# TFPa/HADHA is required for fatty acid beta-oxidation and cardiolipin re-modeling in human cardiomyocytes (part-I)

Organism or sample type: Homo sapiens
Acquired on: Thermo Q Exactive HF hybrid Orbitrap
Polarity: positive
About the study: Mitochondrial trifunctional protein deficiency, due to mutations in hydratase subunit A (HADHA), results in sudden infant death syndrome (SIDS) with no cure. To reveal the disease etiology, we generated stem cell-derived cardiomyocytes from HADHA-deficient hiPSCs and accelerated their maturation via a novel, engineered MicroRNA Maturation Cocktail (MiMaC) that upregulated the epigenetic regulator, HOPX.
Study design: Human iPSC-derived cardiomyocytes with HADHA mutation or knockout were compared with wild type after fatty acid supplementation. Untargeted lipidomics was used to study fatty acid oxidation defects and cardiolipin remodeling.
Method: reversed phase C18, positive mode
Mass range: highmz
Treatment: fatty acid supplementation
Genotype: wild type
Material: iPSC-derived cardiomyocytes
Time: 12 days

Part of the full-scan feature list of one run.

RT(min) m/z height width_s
8.88 1450.192 4.3e5 4
8.88 1472.177 2.8e5 5
8.88 1511.063 8.3e4 6
8.88 1520.035 7.7e4 5
8.88 1584.902 7.5e4 4
8.88 1298.896 7.0e4 3
8.88 1571.052 6.9e4 4
8.89 1524.075 1.4e5 4
8.89 1520.901 1.2e5 1
8.89 1526.892 6.9e4 7
8.89 1517.022 3.3e5 5
8.89 1522.979 2.4e5 10
8.89 1482.947 1.6e5 7
8.90 1471.744 2.4e5 4
8.90 1501.917 1.8e5 4
8.90 1509.047 1.4e5 4
8.90 1519.418 3.9e4 4
8.90 1551.098 3.7e5 5
8.90 1466.787 3.1e5 3
8.90 1449.766 2.7e5 4
8.90 1431.973 1.9e5 2
8.90 1786.222 1.8e5 5
8.90 1514.421 1.7e5 5
8.90 1523.069 1.1e5 4
8.90 1525.886 1.1e5 2
8.90 1572.054 6.7e4 4
8.90 1470.456 6.2e4 3
8.91 1480.443 2.0e5 4
8.91 1502.006 1.4e5 5
8.91 1523.981 1.2e5 6
8.91 1572.380 9.1e4 2
8.91 1527.409 4.1e4 3
8.92 1522.405 1.2e5 1
8.92 1554.108 4.3e4 2
8.92 1513.418 2.8e5 5
8.92 1488.428 9.8e4 4
8.92 1471.681 8.2e4 1
8.92 1543.894 7.0e4 2
8.93 1502.426 3.1e5 7
8.93 1491.436 2.9e5 4
